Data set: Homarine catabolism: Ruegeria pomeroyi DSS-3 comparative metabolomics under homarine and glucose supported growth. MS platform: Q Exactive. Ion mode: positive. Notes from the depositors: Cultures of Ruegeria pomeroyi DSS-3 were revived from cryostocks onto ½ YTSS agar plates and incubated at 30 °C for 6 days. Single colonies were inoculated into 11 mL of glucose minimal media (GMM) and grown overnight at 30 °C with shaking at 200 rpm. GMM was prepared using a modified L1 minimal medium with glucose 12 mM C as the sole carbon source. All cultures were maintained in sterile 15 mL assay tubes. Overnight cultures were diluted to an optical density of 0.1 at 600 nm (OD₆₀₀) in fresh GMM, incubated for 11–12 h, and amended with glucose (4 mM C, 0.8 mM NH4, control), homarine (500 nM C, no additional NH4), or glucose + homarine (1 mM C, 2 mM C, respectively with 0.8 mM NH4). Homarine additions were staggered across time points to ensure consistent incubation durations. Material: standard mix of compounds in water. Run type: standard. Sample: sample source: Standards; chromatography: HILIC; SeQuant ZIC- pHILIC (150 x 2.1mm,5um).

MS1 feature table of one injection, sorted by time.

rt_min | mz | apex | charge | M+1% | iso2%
4.67 | 343.1364 | 1.1e5 | - | - | -
4.67 | 213.9099 | 6.5e4 | - | - | -
4.67 | 245.0260 | 5.0e4 | - | - | -
4.67 | 380.1914 | 4.8e4 | - | - | -
4.69 | 124.0871 | 1.9e5 | - | - | -
4.69 | 151.0977 | 1.7e5 | - | - | -
4.69 | 352.1965 | 1.0e5 | - | - | -
4.69 | 151.1312 | 4.5e4 | - | - | -
4.69 | 126.0552 | 2.8e4 | - | - | -
4.70 | 107.0496 | 2.7e4 | - | - | -
4.70 | 275.1755 | 2.5e4 | - | - | -
4.70 | 134.0966 | 2.3e4 | - | - | -
4.70 | 126.0915 | 2.3e4 | - | - | -
4.72 | 383.9713 | 5.6e4 | - | - | -
4.72 | 191.1109 | 4.0e4 | - | - | -
4.73 | 234.0970 | 6.1e4 | - | - | -
4.73 | 110.0604 | 2.4e4 | - | - | -
4.75 | 266.1234 | 1.8e5 | - | - | -
4.75 | 339.2641 | 8.2e4 | - | - | -
4.75 | 171.0652 | 3.9e4 | - | - | -
4.75 | 263.0815 | 3.0e4 | - | - | -
4.75 | 284.2952 | 2.8e4 | - | - | -
4.75 | 532.4397 | 2.5e4 | - | - | -
4.75 | 133.0862 | 2.2e4 | - | - | -
4.76 | 131.0705 | 4.9e4 | - | - | -
4.76 | 96.0449 | 4.0e4 | - | - | -
4.76 | 475.2977 | 3.2e4 | - | - | -
4.78 | 105.0451 | 6.5e4 | - | - | -
4.78 | 115.0757 | 4.0e4 | - | - | -
4.78 | 133.0762 | 3.6e4 | - | - | -
4.78 | 107.9673 | 3.3e4 | - | - | -
4.78 | 166.0864 | 2.9e4 | - | - | -
4.80 | 233.1521 | 2.7e5 | - | - | -
4.80 | 226.1800 | 5.4e4 | - | - | -
4.80 | 366.2122 | 4.3e4 | - | - | -
4.80 | 192.1749 | 3.8e4 | - | - | -
4.80 | 278.2118 | 2.7e4 | - | - | -
4.81 | 223.0964 | 8.1e4 | - | - | -
4.81 | 66.0346 | 4.0e4 | - | - | -
4.83 | 106.0867 | 1.1e5 | - | - | -
